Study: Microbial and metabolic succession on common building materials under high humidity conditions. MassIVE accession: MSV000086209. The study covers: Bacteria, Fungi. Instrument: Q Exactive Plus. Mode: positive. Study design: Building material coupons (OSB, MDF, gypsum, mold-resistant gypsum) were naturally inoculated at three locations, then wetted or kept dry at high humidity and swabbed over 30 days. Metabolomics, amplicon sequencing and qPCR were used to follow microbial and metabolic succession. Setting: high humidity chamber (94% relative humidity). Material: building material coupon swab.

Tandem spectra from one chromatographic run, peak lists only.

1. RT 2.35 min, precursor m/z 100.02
53.0400	9
55.0557	100
56.9664	16
58.0668	11
59.0507	12
69.0352	87
71.0508	45
72.8803	8
79.0561	11
81.0716	57
82.0754	9
83.0508	45
83.0874	65
89.9766	9

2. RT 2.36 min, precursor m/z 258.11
56.9663	39
57.0351	6
57.0714	8
60.0822	8
62.0250	9
69.0351	11
69.0712	6
73.0299	8
75.0279	5
76.0410	20
84.9613	66
85.0301	10
86.0981	12
95.0510	7
95.0874	8
97.0303	12
97.0666	7
98.9771	55
102.9980	4
104.1088	100
105.0724	6
107.0506	49
109.9968	5
110.9770	11
124.9933	6
125.0016	25
141.0243	5
154.9244	6
230.2152	8
258.1121	8

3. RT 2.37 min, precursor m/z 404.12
56.9663	5
57.0713	1
73.0483	2
75.0277	4
85.0299	3
97.0302	1
98.9771	6
110.9769	2
123.0456	2
139.0406	3
149.0467	100
150.0466	30
151.0260	45
151.0436	19
152.0258	14
153.0222	7
166.0729	2
167.0574	13
167.0726	5
168.0585	3
169.0366	9
169.0542	3
170.0373	3
171.0333	2
181.0517	4
267.0065	1
360.2411	32
361.2430	40
362.2402	16

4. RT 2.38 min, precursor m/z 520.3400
56.9662	21
67.0558	4
69.0350	8
70.0666	8
73.0300	5
73.0483	22
75.0278	33
84.0824	4
85.0302	15
86.0984	5
87.0459	26
89.0614	100
89.9803	4
97.0303	6
98.9771	49
107.0512	17
110.9771	18
113.8787	4
115.0579	4
124.9932	4
130.9850	4
133.0876	47
139.0411	13
149.0467	36
151.0264	14
158.9985	17
170.9987	5
177.1154	5
181.0512	5
184.0763	5
185.0830	7
267.0031	4
281.0540	5
360.2422	12
380.2692	4
411.4810	4

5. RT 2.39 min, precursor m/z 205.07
56.9664	11
57.0716	3
65.0401	3
73.0301	5
84.9614	15
85.0301	4
92.0513	5
97.0301	3
98.9771	16
118.0672	3
121.0301	3
131.0622	16
145.0666	3
146.0620	6
149.0253	29
158.0730	4
158.9983	3
176.0379	4
177.0299	100
178.0340	18
178.0508	3
188.0725	6
205.0739	3

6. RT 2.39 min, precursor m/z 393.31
56.9663	100
57.0715	11
69.0351	12
73.0300	8
75.0278	75
79.0562	8
84.9615	64
85.0302	27
89.0619	7
89.9754	9
93.0385	9
95.0509	8
97.0303	9
98.9772	81
107.0513	22
110.9774	27
113.8724	7
130.9855	11
135.0823	9
137.0617	12
149.0259	25
149.0468	29
150.0293	12
151.0409	9
158.9983	10
167.0717	20
170.9987	8
186.0694	13
209.9395	12
213.0462	9
213.1154	25
222.9948	23
223.0160	9
240.1675	9
249.1150	11
371.1449	7

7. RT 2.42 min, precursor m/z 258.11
56.9664	59
57.0713	12
60.0823	8
62.0252	13
67.0558	12
69.0351	16
73.0302	7
76.0410	15
79.0559	7
81.0714	7
83.0507	5
84.9614	73
85.0302	17
86.0982	18
93.0716	5
95.0509	7
95.0873	13
97.0300	10
97.0666	6
98.9771	62
99.0459	13
104.1087	80
105.0717	5
107.0509	100
110.9773	18
111.0824	5
123.0824	6
124.9931	5
125.0019	16
133.0667	5
137.0618	16
141.0244	6
158.9985	23
229.0042	5
230.2149	20
258.1137	11

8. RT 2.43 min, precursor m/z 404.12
56.9664	2
72.8799	2
73.0482	1
75.0277	2
89.9781	1
98.9771	2
103.9670	1
107.0513	1
113.8760	2
149.0468	100
150.0464	28
151.0260	49
151.0427	10
152.0262	12
153.0229	5
167.0579	13
167.0718	2
168.0585	2
169.0371	6
169.0532	1
192.7980	1
192.8188	1
360.2410	31
361.2431	31
362.2389	13

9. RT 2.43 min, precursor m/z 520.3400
56.9663	26
57.0348	3
69.0350	6
72.8797	3
73.0299	5
73.0484	6
75.0277	24
85.0300	6
87.0457	20
89.0614	100
89.9736	3
95.0508	4
96.9872	3
97.0304	5
98.9771	33
105.0711	3
107.0509	22
110.9771	17
112.9923	3
113.8771	3
115.0580	5
133.0878	54
137.0616	4
139.0405	3
143.0033	3
149.0467	25
151.0265	13
158.9986	13
167.0725	3
170.9982	4
173.0516	3
177.1148	12
181.0524	5
185.0831	4
281.0547	4
360.2407	7

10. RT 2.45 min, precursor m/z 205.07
56.9664	24
57.0712	8
67.0430	3
73.0297	3
79.0555	4
81.0714	7
84.9615	25
85.0298	5
92.0510	4
95.0868	11
96.0458	3
98.9771	23
111.0150	5
115.0557	4
121.0302	4
123.0816	3
127.0081	4
130.9339	5
131.0622	16
145.0661	4
146.0620	3
149.0253	44
155.0027	4
177.0302	100
178.0328	14
178.0482	3

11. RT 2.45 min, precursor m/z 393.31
56.9664	100
57.0714	11
69.0351	12
73.0299	16
75.0278	75
81.0714	10
84.9614	97
85.0301	15
89.0613	10
91.0559	10
95.0874	14
96.0461	37
97.0302	14
98.9771	83
107.0508	37
110.9770	36
116.9874	9
125.0612	10
134.0619	11
137.0616	15
149.0253	28
149.0469	30
150.0284	10
151.0406	12
158.9983	13
167.0723	47
170.9986	10
181.0518	27
191.9288	11
195.0358	10
209.9388	73
213.1152	30
222.9939	42
227.0472	28
255.0425	63
374.0818	48

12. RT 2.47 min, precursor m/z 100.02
53.0401	13
55.0194	10
55.0558	100
57.0351	13
58.0668	11
69.0351	82
71.0508	58
72.8804	12
81.0716	14
83.0508	27
83.0872	51
89.9765	14

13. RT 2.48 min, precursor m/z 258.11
56.9662	45
57.0349	8
67.0558	7
72.8823	8
76.0408	10
79.0558	6
81.0716	7
81.0805	6
84.9616	52
85.0300	7
89.9778	8
93.0712	8
95.0871	8
97.0304	9
97.0666	9
98.9772	54
104.1088	54
107.0508	100
110.1201	7
110.9769	9
113.8771	9
125.0019	10
142.1282	8
158.9979	8
164.0127	8

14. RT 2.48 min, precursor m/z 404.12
56.9661	1
73.0483	2
75.0278	2
85.0303	1
98.9774	2
107.0509	2
110.9767	2
113.8788	1
149.0468	100
150.0468	29
151.0261	48
151.0431	13
152.0255	13
153.0234	6
166.0736	2
167.0577	10
167.0712	2
168.0579	2
169.0371	8
177.1072	1
189.7905	1
224.8203	1
360.2415	28
361.2436	28
362.2409	11

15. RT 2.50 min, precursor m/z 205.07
56.9664	37
57.0715	15
65.0402	9
67.0434	9
67.0554	7
73.0302	12
79.0561	9
81.0347	7
81.0716	12
84.9615	42
85.0300	13
95.0379	8
95.0874	14
97.0302	9
97.0661	8
98.9771	33
99.0455	7
105.0712	8
111.0156	22
112.0228	7
115.0556	8
117.0717	12
121.0301	14
123.0820	15
130.9344	15
131.0626	12
138.0562	7
141.0921	7
144.0689	7
145.0668	19
149.0253	100
169.0871	7
173.0143	9
177.0301	96
178.0329	16
178.0513	9

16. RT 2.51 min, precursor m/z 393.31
56.9664	74
69.0351	12
73.0299	9
75.0277	43
84.9614	71
85.0300	13
91.0560	11
96.0462	36
98.9771	75
107.0510	37
110.9772	26
137.0619	25
144.0134	22
149.0257	30
149.0470	10
151.0412	12
158.9979	19
167.0718	42
181.0519	27
191.9297	13
195.1035	9
197.0832	10
200.0357	12
209.9394	77
213.0468	24
213.1147	11
222.9943	29
227.0462	42
231.0569	23
240.1661	10
249.1159	11
255.0425	100
256.0471	32
260.1538	10
374.0795	87
375.0841	24

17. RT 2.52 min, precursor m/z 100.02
53.0401	9
55.0193	9
55.0558	100
56.9661	10
58.0667	16
59.0506	12
64.9106	7
69.0350	60
71.0507	49
80.9680	10
80.9734	9
81.0715	19
83.0510	37
83.0873	74

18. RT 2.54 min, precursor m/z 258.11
54.9896	3
56.9664	30
59.9091	3
64.9118	4
71.0508	4
72.8802	4
75.0279	4
77.9148	3
79.0560	4
81.0718	7
81.0827	4
84.9612	33
91.0560	3
95.0511	9
95.0873	4
97.0306	4
97.0663	5
98.9769	43
101.0617	8
104.1088	20
105.0721	4
107.0509	100
110.9770	4
111.0818	4
133.0666	6
137.0615	4
141.0245	7
158.9987	6
163.0090	5
195.0367	4
227.0615	6
230.2111	4
242.9610	4

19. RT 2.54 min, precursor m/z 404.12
56.9662	4
57.0713	3
71.0024	2
73.0489	2
75.0278	2
89.9738	2
93.0623	2
98.9772	5
107.0509	3
113.8746	3
149.0468	100
150.0462	36
151.0263	54
151.0437	13
152.0262	10
153.0231	10
167.0576	12
167.0727	9
168.0578	3
169.0368	11
169.0504	2
170.0366	4
189.2430	2
360.2409	46
361.2429	43
362.2413	12

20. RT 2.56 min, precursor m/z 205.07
56.9664	49
57.0713	22
67.0431	6
67.0556	5
72.8804	5
73.0296	5
81.0715	18
84.9614	44
85.0303	9
89.9778	5
95.0383	8
95.0872	21
96.0462	5
98.9771	23
105.0715	6
109.0662	5
111.0155	21
112.0236	6
117.0718	17
121.0303	9
123.0824	18
129.0244	5
130.9345	10
131.0862	5
132.0462	6
141.0929	6
145.0671	18
149.0251	100
155.0038	8
169.0191	6
169.0876	5
170.8816	5
177.0301	34
178.0334	7
178.0519	6
187.0311	6

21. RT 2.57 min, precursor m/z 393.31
56.9664	71
69.0352	8
71.0507	8
75.0279	39
84.9614	71
85.0302	12
91.0560	10
93.0716	8
96.0460	22
98.9771	41
105.0715	9
107.0509	29
110.9771	12
134.0616	19
137.0615	25
144.0141	10
149.0252	24
149.0475	9
150.0285	10
151.0415	24
167.0725	20
181.0527	24
191.9294	24
197.0827	9
200.0366	29
207.9430	10
209.9395	48
213.0480	8
213.1145	8
222.9933	36
227.0465	35
240.1662	9
255.0426	100
256.0454	28
374.0797	96
375.0840	24

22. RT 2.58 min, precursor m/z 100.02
53.0400	12
55.0556	100
58.0664	20
62.0748	12
66.9290	13
69.0351	28
70.0385	13
71.0509	50
72.8812	15
81.0714	59
83.0510	27
83.0871	63
89.9766	19

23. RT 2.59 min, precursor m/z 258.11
55.0556	5
56.9664	38
57.0713	5
62.0251	4
67.0558	4
75.0277	3
76.0408	6
79.0560	6
81.0714	6
83.0508	4
84.9614	57
93.0714	4
95.0508	5
95.0873	13
97.0665	4
98.9771	36
99.0456	5
104.1086	17
107.0509	100
107.0870	6
109.0667	3
111.0820	6
113.8777	3
119.0510	4
123.0820	4
125.0019	4
133.0663	5
141.0238	7
149.0463	3
152.9904	4
158.9978	5
169.0195	4
197.0519	4
199.0671	4
215.1304	3
230.2149	19

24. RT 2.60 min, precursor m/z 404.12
56.9663	8
57.0714	2
73.0524	2
74.0980	2
98.9773	4
100.9372	2
107.0510	5
113.8764	2
128.9900	2
149.0469	100
150.0466	32
151.0262	55
151.0428	14
152.0264	12
153.0232	11
167.0585	10
167.0723	4
168.0590	2
169.0376	9
170.0376	2
259.1267	2
358.6529	3
360.2412	29
361.2437	33
362.2403	15

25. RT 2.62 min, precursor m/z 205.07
56.9664	41
57.0715	19
65.0402	4
67.0558	4
70.9820	4
73.0301	4
79.0559	5
81.0715	12
84.9613	36
85.0300	13
87.0458	3
91.0559	3
95.0382	4
95.0873	11
98.9769	19
105.0714	4
111.0159	10
112.9925	4
114.9500	4
117.0720	4
121.0302	12
123.0827	10
126.9385	3
127.0084	3
130.9344	11
145.0665	4
149.0252	100
150.0285	3
151.0784	4
155.0039	3
169.0892	4
173.0149	5
177.0301	25
178.0343	5
178.0516	6
205.0732	4

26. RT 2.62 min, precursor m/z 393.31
56.9664	90
57.0714	9
73.0485	9
75.0278	58
84.9613	69
91.0558	8
93.0384	11
93.0717	8
95.0877	9
96.0463	26
98.9771	47
107.0511	28
110.9773	10
121.0307	9
134.0616	26
137.0617	10
144.0131	12
149.0258	37
149.0466	10
150.0284	13
151.0774	8
181.0515	12
191.9297	15
195.0351	10
200.0365	11
207.9434	13
209.9402	69
210.9433	8
219.0568	8
222.9952	30
227.0486	27
240.1673	9
255.0425	100
256.0457	26
374.0797	85
375.0838	28

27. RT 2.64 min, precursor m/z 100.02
52.9970	9
55.0557	100
58.0666	12
59.0507	11
69.0350	70
71.0507	46
79.0558	14
80.9331	12
81.0715	51
83.0509	22
83.0871	66

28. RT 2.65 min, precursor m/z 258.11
56.9664	36
57.0713	6
64.8980	4
67.0558	5
71.0508	5
76.0409	6
79.0556	7
81.0715	9
84.9614	100
97.9925	4
98.9770	39
104.1090	9
107.0509	97
107.0875	5
109.0667	5
141.0247	9
169.0194	5
186.0399	5
197.0512	5
199.0660	5
227.0612	10
230.2148	6
230.9922	5

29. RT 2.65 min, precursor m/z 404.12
56.9664	15
69.0714	1
72.8802	2
74.0981	2
75.0279	3
79.0557	1
81.0718	2
84.9614	8
85.0300	1
91.0561	2
95.0875	2
98.9771	9
107.0509	6
110.9773	3
113.8782	2
124.9922	1
133.0663	1
137.0628	1
139.0411	2
149.0468	100
150.0468	28
151.0261	58
151.0430	16
152.0255	13
153.0235	7
158.9298	2
167.0579	16
167.0727	5
168.0581	2
169.0372	9
171.0340	2
181.0538	2
258.0025	1
360.2410	29
361.2435	32
362.2416	13

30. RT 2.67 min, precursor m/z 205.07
56.9664	31
57.0713	21
65.0401	4
80.9989	3
81.0717	6
84.9614	33
85.0300	5
94.9394	3
95.0869	5
97.8521	4
98.9773	14
110.9776	3
111.0159	4
117.0716	4
121.0304	14
130.9339	3
143.0859	3
149.0253	100
150.0287	6
159.0355	4
177.0308	13

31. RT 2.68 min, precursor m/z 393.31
56.9664	50
57.0715	5
74.0980	6
75.0276	17
84.9614	52
93.0717	5
95.0511	6
96.0462	49
98.0076	23
98.9773	30
107.0510	16
110.9770	6
126.0031	8
134.0622	7
137.0615	6
144.0135	26
149.0255	25
150.0286	6
158.9301	6
191.9287	28
200.0357	17
201.0387	5
207.9437	20
209.9398	100
210.9424	21
216.0319	7
219.9359	5
222.9939	7
227.0481	21
228.0523	7
240.1649	5
255.0423	62
256.0461	16
283.9673	8
374.0815	43
375.0840	16

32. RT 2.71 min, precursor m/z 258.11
56.9665	29
59.0509	3
75.0277	4
76.0409	8
81.0508	3
81.0715	5
83.0508	3
84.9614	100
95.0511	4
95.0873	4
98.9772	32
99.0457	5
104.1027	5
104.1090	7
107.0508	69
107.0866	5
110.9773	6
113.8789	4
158.9984	6
172.1922	4
189.9445	4
194.8974	4
240.9266	4
253.0864	4

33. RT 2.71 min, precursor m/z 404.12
56.9664	15
72.8791	2
72.9267	2
73.0482	3
74.0980	10
75.0278	2
84.9613	12
97.0299	3
98.9770	5
99.9734	2
107.0510	4
109.1023	2
110.9769	2
126.9406	2
127.0081	2
149.0467	100
150.0469	25
151.0261	39
151.0431	19
152.0262	13
153.0229	5
167.0575	13
167.0722	7
168.0579	3
170.0370	2
181.0522	4
199.0658	2
221.8905	2
356.4078	2
360.2415	42
361.2435	36
362.2418	13

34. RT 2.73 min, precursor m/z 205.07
56.9664	25
57.0714	21
65.0401	5
66.9652	3
67.0561	3
72.8800	4
75.9423	3
81.0348	2
81.0715	4
84.9615	29
85.0303	4
89.9719	3
91.0560	4
94.9852	2
96.9643	4
98.9770	11
110.9773	3
111.0157	3
117.0721	3
121.0301	12
127.0089	5
129.9964	3
131.9117	3
149.0253	100
150.0294	5
159.0350	4
171.1058	3
173.0136	5
177.0306	16
181.9363	3

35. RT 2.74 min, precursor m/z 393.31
56.9663	32
74.0981	7
75.0278	8
78.0356	4
78.1113	3
84.9615	36
96.0463	37
98.0075	17
98.9771	23
107.0508	6
117.9498	4
126.0026	8
134.0624	4
137.0617	5
144.0132	28
149.0255	20
150.0289	7
158.9303	6
180.1289	4
185.0430	3
189.9326	6
191.9291	29
200.0354	15
201.0375	6
207.9433	24
208.9461	15
209.9397	100
210.9417	6
212.2014	4
222.9939	5
227.0484	9
255.0429	42
283.9679	14
320.6844	4
374.0793	47
375.0845	16

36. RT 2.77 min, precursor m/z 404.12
56.9663	15
74.0980	6
75.0691	3
84.9615	15
89.9766	3
97.0302	5
98.9773	4
107.0510	5
110.9775	4
113.8767	4
116.9884	3
139.8902	3
149.0468	100
150.0465	35
151.0262	48
151.0442	17
152.0268	13
153.0230	5
158.9296	3
167.0583	12
169.0373	6
181.0521	5
268.8555	3
360.2411	29
361.2431	35
362.2418	16

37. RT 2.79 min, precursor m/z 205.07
56.9663	26
57.0713	24
65.0401	6
69.0354	4
72.8803	7
75.8904	4
84.9614	31
85.0302	6
89.9760	5
98.9770	9
113.8768	8
121.0301	5
141.0238	5
149.0250	100
159.0350	6
173.0503	5
177.0303	8
197.8265	6

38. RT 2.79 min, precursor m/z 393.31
56.9662	22
72.8807	4
75.0279	4
84.9614	32
96.0461	50
98.0076	18
98.9770	7
107.0507	7
110.9776	4
126.0026	7
144.0138	28
149.0252	17
150.0280	5
176.0269	4
177.8988	4
182.0580	5
189.9325	6
191.9287	29
207.9432	24
208.9457	6
209.9395	100
210.9406	17
216.0307	5
217.9411	4
220.0037	4
227.0483	9
255.0421	44
256.0441	5
283.9673	16
310.0823	4
340.2098	4
374.0786	28
375.0809	7

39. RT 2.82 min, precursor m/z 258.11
55.0559	2
56.9664	18
66.0651	2
66.9045	2
67.0559	4
71.0507	2
76.0409	10
79.0563	3
80.9477	2
81.0718	3
84.9614	100
95.0508	2
95.0873	5
97.0664	2
98.9772	16
104.1087	10
107.0510	47
127.9294	2
196.8945	3
227.0620	5

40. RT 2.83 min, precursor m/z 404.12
56.9663	14
72.8809	3
74.0982	2
79.0507	2
84.9615	16
89.9778	3
97.0301	5
98.9771	5
107.0510	2
110.9771	3
112.9931	3
149.0468	100
150.0469	27
151.0262	47
151.0434	17
152.0268	13
153.0236	4
158.9307	3
167.0581	10
168.0592	2
169.0375	4
169.0540	4
194.8966	2
206.7645	2
214.9209	4
281.8593	2
298.7122	2
360.2420	29
361.2431	26
362.2428	10
